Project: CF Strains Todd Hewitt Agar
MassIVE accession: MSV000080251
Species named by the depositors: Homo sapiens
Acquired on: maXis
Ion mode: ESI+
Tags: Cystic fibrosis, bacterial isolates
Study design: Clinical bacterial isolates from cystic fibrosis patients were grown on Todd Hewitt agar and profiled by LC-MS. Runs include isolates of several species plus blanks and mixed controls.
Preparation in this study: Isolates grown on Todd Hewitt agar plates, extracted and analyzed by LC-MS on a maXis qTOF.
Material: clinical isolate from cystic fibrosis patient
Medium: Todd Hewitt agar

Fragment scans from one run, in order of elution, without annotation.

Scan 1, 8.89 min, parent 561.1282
> 33 %: 559.133 559.374 559.381 561.132 | 8–33 %: 123.098 184.889 230.016 364.889 559.403 559.507

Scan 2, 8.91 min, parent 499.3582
> 33 %: 499.358 | 8–33 %: 123.050 210.127 232.171 239.052 243.127 335.221 336.225 346.797 388.216

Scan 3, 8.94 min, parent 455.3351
> 33 %: 455.336 | 8–33 %: 101.059 134.021 237.000 425.948 452.412 | ≤ 8 %: 131.091 261.986 431.307 449.284

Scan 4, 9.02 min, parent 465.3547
> 33 %: 465.355 | 8–33 %: 170.995 187.130 190.119 212.005 239.049 353.233 354.230 369.349 378.444

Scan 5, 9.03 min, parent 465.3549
> 33 %: 465.356 | 8–33 %: 353.231 | ≤ 8 %: 77.942 149.099 162.132 194.999 329.298 407.221 410.352 445.273

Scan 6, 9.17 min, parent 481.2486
> 33 %: 481.248 | 8–33 %: 162.994 165.938 236.049 251.126 291.107 385.308 422.358 425.185 479.308

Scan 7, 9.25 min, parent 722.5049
> 33 %: 685.437 | 8–33 %: 160.914 216.922 551.327 551.504 577.514 578.514 607.387 619.357 686.444

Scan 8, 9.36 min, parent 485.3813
> 33 %: 485.381 | 8–33 %: 175.037 184.898 194.095 218.212 232.929 238.140 284.813 469.427 483.346

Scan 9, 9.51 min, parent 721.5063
> 33 %: 577.514 685.433 | 8–33 %: 343.782 495.268 551.332 551.501 578.525 607.386 663.450 718.447

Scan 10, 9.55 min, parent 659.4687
> 33 %: 495.266 551.329 607.391 659.471 | 8–33 %: 201.117 267.081 310.117 383.140 439.204 467.371

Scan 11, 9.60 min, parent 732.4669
> 33 %: 687.439 688.448 732.464 | 8–33 %: 51.043 151.146 306.169 336.195 367.197 728.989 730.441

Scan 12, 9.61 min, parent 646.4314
> 33 %: 646.433 | 8–33 %: 216.100 234.151 281.157 362.151 474.280 534.301 586.409 587.408 644.416

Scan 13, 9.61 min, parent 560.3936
> 33 %: 236.129 560.396 | 8–33 %: 151.081 197.078 208.136 336.147 347.141 448.268 449.268 459.265

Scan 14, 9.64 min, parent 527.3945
> 33 %: 527.393 | 8–33 %: 86.099 132.102 184.891 185.889 222.112 418.202 424.224 482.368 524.346

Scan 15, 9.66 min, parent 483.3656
> 33 %: 483.367 | ≤ 8 %: 86.095 109.100 142.040 145.909 181.088 284.819 357.848 378.725 408.224

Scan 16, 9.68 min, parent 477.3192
> 33 %: 365.196 477.321 | 8–33 %: 107.974 109.094 153.057 156.071 203.189 253.062 471.544 475.368

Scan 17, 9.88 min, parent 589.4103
> 33 %: 199.131 413.269 | 8–33 %: 188.111 190.120 196.928 200.135 332.246 413.324 414.282 459.330

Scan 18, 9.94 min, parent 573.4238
> 33 %: 573.427 | 8–33 %: 177.092 195.061 241.073 247.108 331.242 460.279 461.299 462.301 465.244

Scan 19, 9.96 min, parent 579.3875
> 33 %: 579.387 | 8–33 %: 87.045 105.034 137.134 282.278 447.424 466.255 467.260 576.407 577.370

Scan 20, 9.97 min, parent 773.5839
> 33 %: 175.131 773.584 | 8–33 %: 72.034 117.093 260.948 302.823 389.257 391.030 455.295 505.331

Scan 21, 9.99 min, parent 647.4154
> 33 %: 647.418 | 8–33 %: 184.896 217.121 235.134 263.129 281.137 516.337 538.327 587.388 645.493

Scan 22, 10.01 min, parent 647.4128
> 33 %: 281.137 645.488 647.414 | 8–33 %: 327.924 360.179 371.167 475.268 538.342 645.431 645.586

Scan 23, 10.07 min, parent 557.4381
> 33 %: 557.440 | ≤ 8 %: 139.953 165.094 184.882 187.151 219.176 501.449 512.392 515.317 555.558

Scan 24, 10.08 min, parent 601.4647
> 33 %: 601.465 | 8–33 %: 90.978 111.076 226.859 233.220 276.173 284.833 322.164 370.890 571.513

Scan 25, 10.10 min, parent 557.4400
> 33 %: 557.439 | 8–33 %: 352.801 457.290 555.363 | ≤ 8 %: 167.087 216.919 221.123 285.928 302.809 348.791

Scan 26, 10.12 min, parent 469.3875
> 33 %: 469.388 | ≤ 8 %: 133.084 144.118 232.223 354.787 371.929 378.982 432.270 462.331 467.373

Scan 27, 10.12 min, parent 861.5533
> 33 %: 415.177 471.239 472.240 527.303 563.231 581.242 | 8–33 %: 416.182 528.307 675.358 861.551

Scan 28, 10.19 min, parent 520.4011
> 33 %: 209.121 232.134 250.144 408.269 520.403 | 8–33 %: 149.097 163.114 191.107 237.112 296.155

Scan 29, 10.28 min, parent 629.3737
> 33 %: 629.374 | 8–33 %: 223.176 239.058 281.151 371.170 405.254 459.765 583.437 584.485 601.159

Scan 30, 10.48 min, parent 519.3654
> 33 %: 517.375 519.371 | 8–33 %: 216.921 295.121 363.179 407.237 479.332 516.360 517.295 517.442

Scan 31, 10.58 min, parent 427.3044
> 33 %: 427.304 | 8–33 %: 133.982 175.030 176.076 210.116 284.817 367.210 409.242 425.334 425.362

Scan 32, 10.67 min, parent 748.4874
> 33 %: 195.003 748.485 | 8–33 %: 132.987 186.122 437.210 573.335 611.516 684.030 709.479 746.539

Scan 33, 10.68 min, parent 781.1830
> 33 %: 371.101 781.188 | 8–33 %: 223.059 264.175 285.020 356.069 358.074 359.029 700.557 779.505

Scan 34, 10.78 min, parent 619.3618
> 33 %: 619.370 | 8–33 %: 193.044 284.980 412.407 458.260 564.335 576.169 594.415 616.597 617.589

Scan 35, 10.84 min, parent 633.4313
> 33 %: 633.428 | 8–33 %: 95.013 107.085 153.056 353.121 392.280 409.185 521.301 595.492 631.402

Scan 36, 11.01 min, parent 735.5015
> 33 %: 733.480 735.507 | 8–33 %: 90.978 193.084 194.087 226.958 239.095 362.924 368.349 733.974

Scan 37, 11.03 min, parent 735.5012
> 33 %: 239.093 735.503 | 8–33 %: 193.084 226.952 257.100 329.198 675.490 731.529 733.487 733.622

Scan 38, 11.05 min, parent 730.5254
> 33 %: 730.524 | 8–33 %: 164.010 294.130 417.305 565.511 586.482 686.450 727.464 727.974 728.505

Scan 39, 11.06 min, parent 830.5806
> 33 %: 830.571 | 8–33 %: 107.964 117.095 157.125 190.902 261.170 533.628 558.789 771.565 828.555

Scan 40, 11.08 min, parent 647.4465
> 33 %: 211.061 647.445 | 8–33 %: 229.071 245.120 276.159 286.142 304.156 318.179 535.321 587.416

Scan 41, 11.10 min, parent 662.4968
> 33 %: 662.496 | 8–33 %: 90.978 143.068 158.963 252.884 291.192 371.162 550.364 551.380 552.349

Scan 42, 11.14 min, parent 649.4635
> 33 %: 647.447 649.464 | 8–33 %: 213.077 286.143 350.173 535.325 537.339 589.434 646.525 | ≤ 8 %: 195.064

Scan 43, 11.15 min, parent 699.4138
> 33 %: 699.415 | 8–33 %: 87.047 108.085 200.115 207.147 228.154 467.194 589.304 645.359 | ≤ 8 %: 99.120

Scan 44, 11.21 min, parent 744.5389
> 33 %: 742.521 744.539 | 8–33 %: 244.133 269.106 270.972 308.151 633.414 645.377 701.429 702.437

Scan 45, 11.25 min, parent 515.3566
> 33 %: 515.355 | 8–33 %: 91.984 107.968 130.869 175.035 176.066 184.894 423.361 513.339 513.379

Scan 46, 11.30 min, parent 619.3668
> 33 %: 90.974 619.365 | 8–33 %: 175.037 176.065 188.099 191.899 234.990 611.470 616.581 617.447

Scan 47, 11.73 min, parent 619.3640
> 33 %: 619.364 | 8–33 %: 117.092 179.068 510.022 558.499 574.438 594.410 608.764 617.403 617.469

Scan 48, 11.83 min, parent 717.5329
> 33 %: 474.316 530.378 586.436 587.438 | 8–33 %: 130.162 475.326 531.376 531.425 588.444 713.456

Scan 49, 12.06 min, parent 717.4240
> 33 %: 497.279 498.286 | 8–33 %: 123.081 148.938 193.050 368.940 389.255 441.220 470.518 717.425

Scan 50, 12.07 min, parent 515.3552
> 33 %: 515.351 | 8–33 %: 107.968 162.053 173.005 175.072 176.068 184.883 244.986 327.893 364.862

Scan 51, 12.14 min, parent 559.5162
> 33 %: 158.962 515.316 559.520 | 8–33 %: 162.054 190.912 216.925 226.951 298.026 468.144 546.677

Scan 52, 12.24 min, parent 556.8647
> 33 %: 158.968 200.948 205.104 216.921 216.948 226.953 282.072 391.065 553.855 554.430

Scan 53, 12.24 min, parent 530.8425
> 33 %: 158.965 226.954 | 8–33 %: 90.976 158.020 162.056 175.034 176.066 270.982 397.214 465.971

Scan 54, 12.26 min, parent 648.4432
> 33 %: 158.965 175.135 186.120 200.971 226.947 273.183 355.113 357.053 524.314 648.451

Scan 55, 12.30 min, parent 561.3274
> 33 %: 559.385 559.517 561.323 | 8–33 %: 218.995 296.989 395.704 432.921 515.323 518.986 559.600

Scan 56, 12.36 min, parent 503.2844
> 33 %: 503.288 | 8–33 %: 85.104 132.983 162.051 166.125 176.068 443.469 457.276 457.323 458.272

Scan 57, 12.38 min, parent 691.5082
> 33 %: 691.507 | 8–33 %: 158.966 577.366 579.385 689.495 | ≤ 8 %: 216.921 352.895 353.805 580.406 586.709

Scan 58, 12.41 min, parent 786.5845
> 33 %: 786.584 | 8–33 %: 87.045 195.001 225.042 226.953 241.069 312.046 448.888 496.931 784.568

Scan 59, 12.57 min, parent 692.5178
> 33 %: 226.954 535.335 536.340 579.387 591.392 647.459 689.495 690.501 692.516 | 8–33 %: 216.922

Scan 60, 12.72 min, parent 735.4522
> 33 %: 226.951 735.452 | 8–33 %: 261.996 270.992 274.883 311.007 388.248 390.048 677.015 733.483

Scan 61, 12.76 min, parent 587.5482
> 33 %: 587.546 | 8–33 %: 132.988 158.963 160.037 166.122 183.113 216.919 247.967 283.261 363.932

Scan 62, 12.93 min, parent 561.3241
> 33 %: 559.376 559.516 561.322 | 8–33 %: 90.978 158.960 171.002 196.991 200.948 232.983 515.323

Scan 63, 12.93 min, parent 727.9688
> 33 %: 685.433 686.434 | 8–33 %: 687.444 | ≤ 8 %: 164.012 229.145 354.892 683.443 686.516 688.439 689.462

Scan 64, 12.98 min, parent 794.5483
> 33 %: 130.160 551.331 607.391 608.397 663.453 664.457 | 8–33 %: 131.161 495.268 552.339 609.400

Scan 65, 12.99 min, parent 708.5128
> 33 %: 495.266 551.329 607.389 608.391 663.454 664.457 | 8–33 %: 496.267 552.333 609.402 665.469

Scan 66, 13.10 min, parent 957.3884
> 33 %: 226.954 | 8–33 %: 90.979 158.967 184.889 226.997 291.156 294.941 558.856 685.433 | ≤ 8 %: 533.987

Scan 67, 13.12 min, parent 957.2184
> 33 %: 226.911 | 8–33 %: 158.935 294.886 685.314 | ≤ 8 %: 152.961 200.916 229.100 492.821 686.331 689.694

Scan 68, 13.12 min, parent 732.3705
> 33 %: 687.319 688.324 | 8–33 %: 607.277 686.318 687.386 689.336 | ≤ 8 %: 87.034 556.179 570.825 706.325

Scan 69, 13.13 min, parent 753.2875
> 33 %: 685.316 686.316 | 8–33 %: 226.916 243.105 551.232 552.240 607.292 663.344 687.310 750.348

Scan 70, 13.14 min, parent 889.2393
> 33 %: 158.936 226.912 | 8–33 %: 90.960 185.970 226.146 226.178 230.103 491.855 548.814 686.337

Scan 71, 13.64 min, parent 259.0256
> 33 %: 131.003 149.012 | 8–33 %: 82.983 121.018 139.012 140.003 167.022 170.055 182.933 200.123
